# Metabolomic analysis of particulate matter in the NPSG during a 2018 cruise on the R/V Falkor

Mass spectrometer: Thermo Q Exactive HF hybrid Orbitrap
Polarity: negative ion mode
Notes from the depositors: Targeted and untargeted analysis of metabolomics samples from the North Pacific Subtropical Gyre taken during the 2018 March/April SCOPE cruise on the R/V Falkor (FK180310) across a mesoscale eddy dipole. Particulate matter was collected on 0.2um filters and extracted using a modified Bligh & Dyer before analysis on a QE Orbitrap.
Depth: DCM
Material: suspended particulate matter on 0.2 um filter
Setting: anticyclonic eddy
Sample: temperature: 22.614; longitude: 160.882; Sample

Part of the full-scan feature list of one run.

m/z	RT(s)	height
711.432	1264	6.1e5
878.210	1264	5.7e5
694.807	1264	5.3e5
246.942	1264	5.0e5
523.820	1264	4.7e5
814.234	1264	4.1e5
805.738	1264	3.6e5
313.918	1264	3.5e5
515.851	1264	3.3e5
653.794	1264	3.1e5
782.409	1264	2.6e5
469.859	1264	2.5e5
99.005	1264	1.9e5
803.405	1265	4.4e5
682.125	1265	3.6e5
860.717	1265	3.1e5
652.817	1265	2.9e5
187.062	1265	2.5e5
123.017	1265	2.0e5
773.249	1265	1.9e5
283.264	1265	1.8e5
237.932	1266	2.1e5
725.438	1266	1.9e5
701.751	1266	1.8e5
808.061	1266	6.3e5
315.402	1266	5.8e5
107.024	1266	5.0e5
825.395	1266	4.5e5
622.796	1266	2.9e5
162.066	1266	2.9e5
789.778	1266	2.8e5
185.971	1266	2.6e5
398.810	1266	1.7e5
769.772	1267	6.8e5
646.791	1267	6.6e5
602.305	1267	6.5e5
574.820	1267	6.4e5
86.023	1267	5.2e5
697.107	1267	5.2e5
125.035	1267	3.5e5
75.008	1267	3.2e5
841.711	1267	2.7e5
159.067	1267	2.5e5
207.953	1267	2.3e5
119.024	1267	2.1e5
545.819	1267	1.8e5
759.407	1268	7.1e5
60.869	1268	6.8e5
61.115	1268	6.8e5
803.071	1268	6.4e5
855.725	1268	5.9e5
833.742	1268	5.8e5
782.075	1268	5.3e5
708.270	1268	5.2e5
146.979	1268	4.0e5
227.318	1268	3.7e5
171.960	1268	3.6e5
568.304	1268	3.5e5
811.762	1268	3.2e5
661.787	1268	2.8e5
816.082	1268	2.7e5
76.969	1268	1.9e5
767.749	1269	6.6e5
508.836	1269	6.5e5
717.446	1269	5.5e5
593.808	1269	5.3e5
873.713	1269	5.0e5
454.853	1269	4.2e5
507.334	1269	3.8e5
830.732	1269	3.8e5
761.751	1269	3.8e5
747.089	1269	3.7e5
61.027	1269	2.7e5
588.800	1269	2.3e5
179.986	1269	2.3e5
725.104	1269	2.2e5
167.960	1270	4.7e5
91.021	1270	2.3e5
114.018	1270	2.2e5
134.972	1270	1.4e5
689.444	1271	5.8e5
795.404	1271	4.8e5
227.948	1271	3.2e5
225.968	1271	1.8e5
788.089	1272	3.6e5
614.302	1272	3.2e5
304.903	1272	3.2e5
186.972	1272	1.8e5
610.824	1273	6.4e5
738.114	1273	3.7e5
60.957	1273	3.4e5
60.947	1273	3.0e5
739.428	1273	4.7e5
727.252	1273	3.9e5
486.855	1273	3.1e5
376.882	1273	3.0e5
81.014	1274	2.8e5
750.262	1275	4.4e5
810.071	1275	3.4e5
648.453	1275	3.2e5
676.445	1275	2.6e5
773.434	1275	2.5e5
387.879	1275	1.7e5
60.869	1276	5.9e5
123.970	1276	5.3e5
409.382	1276	4.7e5
704.768	1276	4.1e5
843.718	1276	1.7e5
684.109	1277	6.5e5
860.382	1277	5.6e5
822.755	1277	5.5e5
803.404	1277	5.5e5
727.782	1277	5.2e5
702.792	1277	4.9e5
780.232	1277	3.7e5
339.925	1277	3.3e5
873.714	1277	3.1e5
622.295	1277	3.1e5
127.995	1277	2.8e5
255.233	1277	1.8e5
180.925	1277	1.6e5
139.993	1278	5.9e5
752.759	1278	5.5e5
443.354	1278	5.1e5
402.373	1278	5.0e5
761.253	1278	5.0e5
107.043	1278	4.3e5
121.040	1278	3.9e5
171.067	1278	2.5e5
288.896	1278	2.1e5
123.017	1278	1.9e5
790.074	1279	6.7e5
825.060	1279	6.1e5
399.884	1279	5.0e5
569.315	1279	4.8e5
589.831	1279	4.7e5
692.782	1279	4.4e5
227.314	1279	3.9e5
288.964	1279	3.8e5
788.088	1279	3.2e5
314.917	1279	2.7e5
505.849	1279	2.5e5
867.216	1279	2.2e5
724.774	1280	7.1e5
719.431	1280	6.0e5
508.849	1280	6.0e5
694.266	1280	4.0e5
376.907	1280	3.0e5
803.744	1280	2.4e5
675.778	1280	1.8e5
646.790	1281	6.7e5
143.990	1281	3.4e5
393.876	1281	2.5e5
523.859	1281	6.9e5
732.762	1281	5.8e5
409.854	1281	5.7e5
838.391	1281	5.3e5
389.385	1281	4.6e5
768.084	1281	4.5e5
118.040	1281	4.0e5
895.368	1281	3.6e5
270.942	1281	3.4e5
204.970	1281	3.4e5
293.920	1281	3.3e5
61.027	1281	2.8e5
810.732	1281	2.6e5
354.892	1281	2.3e5
133.051	1281	2.3e5
162.066	1281	2.2e5
60.974	1281	2.0e5
105.045	1282	5.6e5
747.789	1282	4.6e5
354.936	1282	3.9e5
626.128	1282	3.7e5
177.946	1282	3.2e5
61.036	1282	2.3e5
728.762	1282	2.2e5
95.024	1283	4.9e5
71.982	1283	4.7e5
97.040	1283	4.2e5
111.055	1283	4.2e5
343.897	1283	3.4e5
98.024	1283	3.4e5
349.390	1283	2.3e5
90.008	1283	2.2e5
534.816	1284	7.0e5
814.234	1284	3.4e5
561.320	1284	3.3e5
720.267	1284	3.0e5
460.901	1284	2.4e5
735.746	1284	2.3e5
253.927	1284	2.2e5
230.928	1284	2.2e5
124.000	1285	6.7e5
376.869	1285	5.1e5
186.972	1285	1.8e5
674.268	1286	5.7e5
830.051	1286	5.6e5
821.721	1286	5.0e5
697.440	1286	3.9e5
